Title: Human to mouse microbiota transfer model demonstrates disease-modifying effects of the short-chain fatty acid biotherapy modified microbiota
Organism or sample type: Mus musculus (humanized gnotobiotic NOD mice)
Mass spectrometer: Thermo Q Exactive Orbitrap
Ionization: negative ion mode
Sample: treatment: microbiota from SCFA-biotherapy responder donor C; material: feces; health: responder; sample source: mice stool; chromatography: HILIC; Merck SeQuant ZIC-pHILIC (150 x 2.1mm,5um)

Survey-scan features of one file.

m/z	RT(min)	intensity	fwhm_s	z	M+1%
357.1199	9.58	5.6e5	16	-	-
229.0980	9.58	5.3e5	13	-	-
350.1088	9.58	5.3e5	22	-	-
262.1117	9.58	5.0e5	20	-	-
110.9579	9.58	3.7e5	15	-	-
255.0511	9.58	3.6e5	35	-	-
336.1311	9.58	3.5e5	43	-	-
252.0874	9.58	3.2e5	27	-	-
197.0318	9.58	2.5e5	5	-	-
185.0566	9.59	1.4e6	19	-	-
499.1665	9.59	1.4e6	21	1	18
125.0355	9.59	6.7e5	14	-	-
187.0248	9.59	6.4e5	15	-	-
276.0503	9.59	6.0e5	24	-	-
162.0230	9.59	4.1e5	29	-	-
178.0179	9.59	3.3e5	18	-	-
180.9812	9.59	2.6e5	15	-	-
242.0129	9.59	2.5e5	10	-	-
175.0247	9.61	1.2e6	16	-	-
302.0869	9.61	6.7e5	34	-	-
341.1340	9.61	4.7e5	35	-	-
357.1433	9.61	3.3e5	25	-	-
157.0141	9.61	2.7e5	29	-	-
177.5696	9.61	2.6e5	22	-	-
386.2041	9.61	2.6e5	18	-	-
203.1036	9.62	1.2e6	27	-	-
307.1298	9.62	1.0e6	17	-	-
233.0124	9.62	1.0e6	12	-	-
186.0489	9.62	9.2e5	21	-	-
273.0879	9.62	6.4e5	11	-	-
100.0039	9.62	5.1e5	8	-	-
139.0512	9.62	5.0e5	22	-	-
300.1209	9.62	2.6e5	8	-	-
234.0983	9.64	1.2e6	18	-	-
278.0690	9.64	9.0e5	48	-	-
209.0548	9.64	7.4e5	14	-	-
190.0720	9.64	6.5e5	68	-	-
214.0357	9.64	5.6e5	30	-	-
161.0648	9.64	3.6e5	22	-	-
487.3052	9.64	3.1e5	92	-	-
324.1389	9.64	3.0e5	31	-	-
230.0757	9.64	3.0e5	19	-	-
113.0356	9.64	2.5e5	24	-	-
211.0280	9.67	6.9e5	20	-	-
251.0231	9.67	4.7e5	14	-	-
348.1205	9.67	2.6e5	11	-	-
191.0196	9.68	7.6e5	16	-	-
204.0876	9.70	2.7e6	59	-	-
191.0019	9.70	1.1e6	15	-	-
176.9862	9.70	8.9e5	12	-	-
274.1413	9.70	7.9e5	37	-	-
193.0725	9.70	6.4e5	22	-	-
206.0127	9.70	5.2e5	22	-	-
189.0962	9.70	3.0e5	25	-	-
236.0676	9.70	2.7e5	21	-	-
246.0617	9.70	2.6e5	11	-	-
245.0933	9.71	2.5e6	16	-	-
342.1669	9.71	1.1e6	43	-	-
189.0769	9.71	4.0e5	25	-	-
186.0408	9.71	3.6e5	45	-	-
220.0364	9.71	2.9e5	15	-	-
365.1536	9.71	2.5e5	20	-	-
315.1199	9.73	9.5e5	58	-	-
343.1312	9.73	4.6e5	15	-	-
116.0352	9.73	3.2e5	50	-	-
256.1188	9.73	2.8e5	22	-	-
216.0510	9.74	2.6e6	17	1	8
254.1029	9.74	6.7e5	14	-	-
198.0881	9.74	6.0e5	37	-	-
262.0579	9.74	5.0e5	17	-	-
204.0304	9.74	3.3e5	16	-	-
186.9707	9.74	2.5e5	31	-	-
568.1379	9.76	7.2e5	41	-	-
341.0510	9.76	4.6e5	13	-	-
206.9890	9.76	3.9e5	12	-	-
316.1035	9.76	3.3e5	48	-	-
201.0880	9.76	3.0e5	22	-	-
193.0174	9.77	5.1e5	33	-	-
449.1302	9.77	4.7e5	27	-	-
375.1196	9.77	4.6e5	16	-	-
160.0403	9.77	3.3e5	21	-	-
324.0229	9.77	2.9e5	15	-	-
326.1242	9.77	2.7e5	6	-	-
188.0927	9.79	2.6e6	35	-	-
291.1087	9.80	4.4e5	25	-	-
305.0362	9.80	2.8e5	13	-	-
251.1037	9.82	1.3e6	21	-	-
415.0877	9.82	5.5e5	19	-	-
181.5720	9.82	3.6e5	25	-	-
412.1245	9.82	3.1e5	23	-	-
505.7436	9.82	3.0e5	15	-	-
460.1204	9.83	4.3e5	10	-	-
210.9917	9.83	4.1e5	13	-	-
271.0455	9.83	3.7e5	13	-	-
284.1134	9.83	3.5e5	76	-	-
323.1611	9.83	2.8e5	12	-	-
273.1341	9.83	2.7e5	26	-	-
200.0563	9.85	2.3e6	30	-	-
176.0563	9.85	2.0e6	33	-	-
220.0824	9.85	1.2e6	44	1	19
